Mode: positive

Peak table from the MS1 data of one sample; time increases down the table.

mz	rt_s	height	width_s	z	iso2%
336.254	638	2.0e1	5	-	-
677.317	638	1.9e1	5	-	-
115.969	639	2.1e1	17	-	-
355.256	639	1.3e1	4	-	-
139.995	640	2.9e1	6	-	-
275.195	640	2.8e1	4	-	-
113.020	640	1.0e1	4	-	-
492.250	641	4.1e1	6	-	-
492.240	642	4.0e1	4	-	-
130.014	643	2.4e1	11	-	-
130.968	643	2.3e1	4	-	-
775.370	643	1.2e1	8	-	-
286.602	643	1.1e1	4	-	-
110.023	644	2.7e1	18	-	-
143.968	645	1.7e1	3	-	-
113.016	645	1.2e1	9	-	-
102.017	645	1.0e1	10	-	-
182.980	646	1.8e1	3	-	-
186.960	646	3.4e1	11	-	-
452.227	647	2.0e1	5	-	-
492.239	647	2.8e1	4	-	-
184.990	648	2.3e1	5	-	-
139.993	649	3.9e1	10	-	-
100.017	650	1.0e1	18	-	-
130.972	650	3.3e1	18	-	-
100.514	650	3.0e1	11	-	-
775.353	650	1.8e1	5	-	-
141.963	651	4.7e1	15	-	-
520.235	652	4.9e1	5	-	-
169.981	652	1.3e1	7	-	-
241.880	652	1.3e1	4	-	-
128.954	653	3.0e1	15	-	-
115.968	653	2.2e1	8	-	-
143.966	653	1.9e1	7	-	-
130.007	653	1.4e1	4	-	-
110.020	654	2.9e1	5	-	-
111.989	654	1.5e1	5	-	-
595.232	656	1.8e1	5	-	-
111.524	657	2.2e1	33	3	-
154.997	657	2.1e1	6	-	-
143.962	657	1.8e1	5	-	-
184.987	658	2.1e1	9	-	-
141.966	658	4.8e1	4	-	-
145.957	660	1.3e1	8	-	-
186.959	660	3.4e1	3	-	-
775.378	660	2.7e1	12	-	-
140.996	660	1.6e1	8	-	-
577.238	661	4.1e1	6	-	-
158.003	661	2.7e1	22	-	-
111.988	661	1.1e1	6	-	-
701.328	662	1.9e1	4	-	-
333.129	662	1.9e1	5	-	-
335.244	663	2.2e1	3	-	-
432.859	663	1.1e1	9	-	-
259.198	664	2.0e1	6	-	-
130.016	664	1.8e1	8	-	-
488.217	664	2.1e1	4	-	-
1009.421	665	1.6e1	4	-	-
487.220	665	6.2e1	4	-	-
528.216	665	2.3e1	4	-	-
487.217	666	6.4e1	11	-	-
113.970	667	4.5e1	14	-	-
141.964	667	4.1e1	4	-	-
110.024	667	3.4e1	29	-	-
366.356	667	1.2e1	5	-	-
115.973	668	1.7e1	3	-	-
145.950	668	1.2e1	4	-	-
100.017	669	1.0e1	5	-	-
337.258	670	4.5e1	3	-	-
558.133	670	2.5e1	6	-	-
494.304	670	2.2e1	4	-	-
241.885	670	1.5e1	5	-	-
291.189	670	3.9e1	7	-	-
302.958	670	1.0e1	3	-	-
488.225	671	2.0e1	5	-	-
337.265	672	4.1e1	7	-	-
112.526	672	1.0e1	5	-	-
141.964	672	4.9e1	23	-	-
111.526	672	3.2e1	8	-	-
543.290	673	1.6e1	3	-	-
165.991	673	1.1e1	4	-	-
580.246	673	4.1e1	4	-	-
240.093	673	1.9e1	6	-	-
635.166	674	4.2e1	4	-	-
130.972	674	3.2e1	11	-	-
602.214	674	2.5e1	2	-	-
115.969	674	2.2e1	12	-	-
452.216	674	4.6e1	5	-	-
113.971	674	3.9e1	6	-	-
596.261	674	1.6e1	4	-	-
117.965	674	1.0e1	4	-	-
542.293	675	4.7e1	4	-	-
633.165	675	3.2e1	6	-	-
111.987	675	1.7e1	6	-	-
500.241	675	1.3e1	3	-	-
601.224	675	3.4e1	8	-	-
154.987	676	1.7e1	6	-	-
636.166	676	1.5e1	6	-	-
130.015	677	1.5e1	9	-	-
158.964	677	6.0e1	11	-	-
497.286	678	5.1e1	9	-	-
337.260	678	4.1e1	3	-	-
561.246	678	3.0e1	3	-	-
128.956	678	2.7e1	22	-	-
412.179	678	2.1e1	7	-	-
113.021	678	1.4e1	8	-	-
498.283	678	1.3e1	4	-	-
542.285	678	3.7e1	5	-	-
139.989	678	3.6e1	5	-	-
338.263	678	1.9e1	4	-	-
243.205	678	1.0e1	4	-	-
143.966	679	2.2e1	3	-	-
261.213	680	3.5e1	10	-	-
263.231	680	1.9e1	7	-	-
702.322	680	1.2e1	6	-	-
596.265	680	2.5e1	4	-	-
523.253	681	5.2e1	4	-	-
635.153	681	3.0e1	4	-	-
158.005	681	2.2e1	9	-	-
482.294	681	3.8e1	7	-	-
532.328	681	2.4e1	4	-	-
775.369	682	2.3e1	10	-	-
112.523	682	1.8e1	6	-	-
100.514	682	2.9e1	23	-	-
101.076	683	1.3e1	3	-	-
497.279	683	3.7e1	3	-	-
130.970	683	2.0e1	8	-	-
532.307	684	2.6e1	6	-	-
355.270	684	1.6e1	4	-	-
141.001	684	1.4e1	6	-	-
546.324	684	2.2e1	4	-	-
130.015	684	1.6e1	6	-	-
839.430	685	2.0e1	3	-	-
143.958	685	2.0e1	5	-	-
1011.436	685	2.0e1	2	-	-
241.186	685	1.6e1	4	-	-
467.089	685	1.6e1	6	-	-
115.972	685	1.5e1	3	-	-
470.209	685	5.0e1	12	-	-
701.318	685	4.3e1	4	-	-
229.044	685	2.8e1	5	-	-
184.986	685	2.0e1	4	-	-
275.192	685	1.8e1	7	-	-
460.261	686	5.6e1	4	-	-
983.475	686	2.8e1	4	-	-
528.202	686	2.8e1	5	-	-
113.017	686	1.1e1	8	-	-
505.231	686	6.0e1	3	-	-
186.957	686	2.1e1	5	-	-
839.443	687	1.8e1	4	-	-
1025.528	688	2.0e1	5	-	-
412.188	689	4.6e1	5	-	-
559.130	689	2.9e1	9	-	-
335.136	689	1.1e1	4	-	-
302.960	689	1.0e1	6	-	-
287.622	689	2.7e1	4	-	-
1010.415	689	1.8e1	7	-	-
505.223	690	6.6e1	7	-	-
113.970	690	4.2e1	16	-	-
288.624	690	2.2e1	5	-	-
467.099	690	1.7e1	6	-	-
985.453	690	1.4e1	4	-	-
259.198	690	3.7e1	6	-	-
561.138	691	3.7e1	4	-	-
229.042	691	2.5e1	6	-	-
158.004	691	2.3e1	14	-	-
240.097	691	1.4e1	6	-	-
403.135	691	1.4e1	3	-	-
112.522	691	1.4e1	8	-	-
955.495	691	1.1e1	3	-	-
278.610	691	1.0e1	4	-	-
282.085	691	1.0e1	9	-	-
563.147	691	1.8e1	4	-	-
528.213	692	3.8e1	5	-	-
529.209	692	3.7e1	4	-	-
471.216	693	3.4e1	6	-	-
1056.545	693	3.2e1	3	-	-
561.340	693	2.4e1	5	-	-
497.282	693	4.4e1	9	-	-
543.268	693	3.8e1	5	-	-
336.250	694	6.0e1	12	-	-
511.226	694	4.2e1	3	-	-
523.316	694	3.7e1	6	-	-
243.205	694	2.6e1	3	-	-
553.248	694	2.3e1	4	-	-
633.169	695	2.3e1	5	-	-
130.970	695	2.2e1	31	-	-
610.192	695	1.2e1	6	-	-
515.300	695	3.4e1	5	-	-
287.621	695	2.4e1	4	-	-
112.522	695	1.9e1	5	-	-
632.163	695	1.7e1	5	-	-
139.991	696	3.7e1	6	-	-
569.201	696	3.4e1	6	-	-
546.759	696	1.7e1	3	-	-
839.416	696	1.7e1	5	-	-
596.276	696	1.6e1	5	-	-
241.890	696	1.3e1	4	-	-
130.012	696	1.2e1	4	-	-
184.985	697	3.4e1	8	-	-
